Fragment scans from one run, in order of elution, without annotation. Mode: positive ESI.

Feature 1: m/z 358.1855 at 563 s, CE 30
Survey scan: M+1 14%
175.1192 7
184.0735 100

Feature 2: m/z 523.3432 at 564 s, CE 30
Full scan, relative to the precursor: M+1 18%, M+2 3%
175.1191 100

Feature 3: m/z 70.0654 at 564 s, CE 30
68.0496 1
70.0653 100

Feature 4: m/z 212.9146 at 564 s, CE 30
53.8977 48
159.1689 54
196.0493 100

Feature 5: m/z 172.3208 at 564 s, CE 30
172.0968 68
172.1137 96
172.1313 64
172.1530 100

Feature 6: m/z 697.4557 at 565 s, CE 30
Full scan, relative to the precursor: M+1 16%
175.1192 100
349.2310 17

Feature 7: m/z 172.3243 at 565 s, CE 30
79.9995 96
89.0707 93
126.0558 100

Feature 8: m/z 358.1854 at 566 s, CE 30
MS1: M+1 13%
175.1191 7
184.0735 100

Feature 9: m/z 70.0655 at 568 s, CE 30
68.0497 2
70.0653 100

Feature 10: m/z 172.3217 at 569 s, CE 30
51.9175 68
98.0602 83
126.0556 100

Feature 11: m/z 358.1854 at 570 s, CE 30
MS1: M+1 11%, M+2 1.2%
175.1191 7
184.0736 100

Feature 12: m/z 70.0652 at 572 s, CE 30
68.0497 2
70.0653 100

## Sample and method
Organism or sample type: Arabidopsis thaliana
Mass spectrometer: Thermo Q Exactive HF hybrid Orbitrap
Material: plant tissue
Method: HILIC amide, positive mode
Project: Arabidopsis Nit1 knockout metabolomics
